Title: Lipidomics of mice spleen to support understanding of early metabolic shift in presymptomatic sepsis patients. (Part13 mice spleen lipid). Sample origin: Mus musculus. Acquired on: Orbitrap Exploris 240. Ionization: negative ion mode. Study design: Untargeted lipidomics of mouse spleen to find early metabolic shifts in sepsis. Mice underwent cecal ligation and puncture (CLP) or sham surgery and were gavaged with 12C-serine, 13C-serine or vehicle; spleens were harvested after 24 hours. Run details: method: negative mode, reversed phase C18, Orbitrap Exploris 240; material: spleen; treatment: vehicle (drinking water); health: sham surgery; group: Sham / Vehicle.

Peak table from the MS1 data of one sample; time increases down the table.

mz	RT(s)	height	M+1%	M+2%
502.137	447	2.6e5	-	-
494.105	447	1.4e5	-	-
219.845	448	6.1e5	-	-
207.837	448	3.0e5	-	-
229.874	448	2.2e5	-	-
815.504	448	1.6e5	-	-
263.889	448	1.5e5	-	-
249.978	448	7.4e5	-	-
235.926	448	6.4e5	-	-
239.949	448	5.5e5	-	-
225.897	448	4.3e5	-	-
968.087	448	3.4e5	-	-
217.865	448	2.7e5	-	-
970.083	448	2.6e5	45	-
229.921	448	2.1e5	-	-
976.131	448	2.1e5	-	-
492.109	448	2.0e5	-	-
313.968	448	1.5e5	-	-
960.051	448	1.4e5	-	-
231.917	448	1.4e5	-	-
241.946	448	1.4e5	-	-
914.026	448	1.4e5	-	-
304.914	449	5.7e5	-	-
440.888	449	1.3e5	-	-
892.172	449	3.0e5	-	-
965.078	449	1.7e5	-	-
749.580	450	9.8e5	50	12
203.074	450	3.0e5	-	-
988.550	450	2.8e5	-	-
794.140	450	2.0e5	-	-
946.155	450	1.6e5	-	-
969.083	450	1.5e5	-	-
859.185	451	5.8e5	-	-
861.183	451	5.2e5	50	-
982.534	451	4.4e5	68	-
930.112	451	2.7e5	-	-
904.537	451	2.4e5	-	-
1050.520	451	2.3e5	83	-
982.088	451	2.2e5	78	-
938.102	451	1.8e5	-	-
811.127	451	1.6e5	-	-
936.538	451	1.4e5	-	-
860.185	451	5.3e5	-	-
654.087	451	4.5e5	-	-
962.081	451	4.3e5	-	-
895.486	451	3.1e5	-	-
952.051	451	2.9e5	68	103
854.134	451	2.8e5	-	-
918.481	451	2.5e5	-	-
745.207	451	2.5e5	-	-
962.470	451	2.1e5	-	-
880.152	451	1.9e5	77	-
920.562	452	7.6e5	60	21
203.087	452	7.0e5	-	-
832.511	452	6.3e5	-	-
653.086	452	5.7e5	-	-
953.123	452	5.0e5	-	-
963.082	452	4.5e5	70	-
671.100	452	4.1e5	59	50
856.511	452	3.3e5	72	-
855.133	452	3.2e5	59	37
842.547	452	2.9e5	-	-
803.105	452	2.6e5	77	-
955.452	452	2.3e5	-	-
918.206	452	2.2e5	58	85
901.179	452	2.2e5	76	-
772.528	452	1.8e5	-	-
227.495	452	1.5e5	-	-
567.087	452	1.5e5	-	-
580.495	453	1.0e6	40	-
893.156	453	1.0e6	83	62
931.153	453	5.2e5	46	-
954.122	453	5.0e5	83	71
570.466	453	3.8e5	-	-
900.498	453	2.3e5	-	-
597.485	453	2.2e5	-	-
656.070	453	2.2e5	-	-
227.492	453	1.5e5	-	-
956.053	453	1.4e5	-	-
648.481	453	5.7e5	41	-
894.482	453	5.3e5	-	-
853.135	453	3.2e5	-	-
734.534	453	2.7e5	-	-
201.071	453	2.1e5	-	-
657.067	453	1.9e5	-	-
890.161	453	1.5e5	-	-
833.514	454	2.7e5	-	-
655.090	454	1.8e5	-	-
948.491	454	1.5e5	-	-
788.570	454	1.5e5	-	-
685.151	455	5.5e5	47	-
968.175	455	2.0e5	-	-
879.122	455	1.8e5	-	-
877.121	456	2.4e5	-	-
969.173	456	2.1e5	-	-
917.543	456	1.6e5	-	-
1063.480	456	1.5e5	-	-
878.215	456	1.5e5	-	-
1006.522	456	1.4e5	-	-
950.495	456	1.3e5	-	-
792.531	457	9.5e5	50	-
954.507	457	1.6e5	73	-
834.566	457	4.0e5	-	-
687.150	457	2.6e5	-	-
1007.536	457	2.5e5	66	-
742.540	457	1.4e5	64	-
1000.505	458	7.2e5	51	-
878.122	458	2.7e5	-	-
1130.463	458	1.8e5	-	-
373.045	458	1.3e5	-	-
593.122	459	1.1e6	58	-
757.191	459	7.7e5	-	-
758.191	459	6.3e5	-	-
938.534	459	6.1e5	-	-
759.190	459	5.1e5	52	24
641.107	459	4.1e5	49	41
860.518	459	3.2e5	-	-
886.519	459	3.1e5	73	-
916.538	459	2.3e5	-	-
967.174	459	2.3e5	-	-
922.493	459	2.2e5	-	-
505.051	459	6.7e5	41	31
854.522	459	5.5e5	46	-
819.550	459	3.8e5	53	-
1062.476	459	2.9e5	-	-
993.487	459	2.8e5	59	-
835.570	459	2.4e5	-	-
900.119	459	2.3e5	78	-
847.086	459	1.6e5	79	94
1061.474	459	1.6e5	-	-
1016.479	459	1.6e5	-	-
607.328	459	1.5e5	-	-
668.067	459	1.3e5	-	-
828.195	459	1.3e5	-	-
880.122	459	1.3e5	-	-
918.164	459	1.3e5	-	-
829.193	460	6.2e5	74	59
445.084	460	5.5e5	39	28
1068.493	460	2.4e5	55	-
1006.459	460	1.3e5	-	-
939.538	460	2.9e5	-	-
990.480	460	1.8e5	-	-
916.165	460	1.4e5	-	-
862.516	460	1.3e5	59	-
837.547	461	9.1e5	33	-
952.094	461	4.3e5	48	49
858.526	461	1.5e5	44	-
820.188	462	6.5e5	76	59
688.492	462	2.6e5	46	-
884.053	462	3.8e5	52	44
882.055	462	2.7e5	85	-
204.974	464	1.6e5	-	-
308.908	464	1.2e5	-	-
299.002	464	4.2e5	-	-
341.049	464	2.7e5	-	-
252.997	464	1.5e5	-	-
231.917	464	1.5e5	-	-
215.868	465	3.1e5	-	-
205.840	465	3.1e5	-	-
261.892	466	2.2e5	-	-
257.819	466	1.6e5	-	-
255.822	466	1.6e5	-	-
219.845	467	7.2e5	-	-
207.837	467	3.5e5	-	-
217.865	467	2.2e5	-	-
229.920	467	1.8e5	-	-
722.513	467	1.7e5	-	-
221.842	468	5.1e5	-	-
708.497	468	1.5e5	46	-
263.889	468	1.5e5	-	-
852.063	468	4.3e5	64	104
843.167	469	1.1e6	69	56
862.091	469	6.5e5	76	88
872.119	469	3.0e5	77	53
761.581	469	1.8e5	53	-
492.109	470	2.1e5	-	-
494.106	470	2.0e5	-	-
815.175	470	1.9e5	-	-
933.104	470	1.8e5	80	-
1010.140	470	1.4e5	76	40
897.189	470	1.4e5	-	-
929.131	470	1.3e5	-	-
870.478	471	2.0e5	46	-
932.101	471	1.4e5	-	-
869.165	472	7.6e5	86	100
949.180	472	4.0e5	63	23
814.538	472	3.4e5	58	-
1007.149	472	3.1e5	75	67
818.547	472	2.7e5	-	-
1026.520	472	2.5e5	51	-
874.482	472	2.4e5	48	-
939.160	472	2.2e5	80	-
504.135	472	2.0e5	31	-
818.158	472	1.9e5	-	-
931.132	472	1.7e5	-	-
880.537	472	1.6e5	50	25
816.176	472	1.3e5	-	-
879.193	472	1.1e6	85	71
567.088	472	7.7e5	48	32
896.562	472	7.6e5	54	17
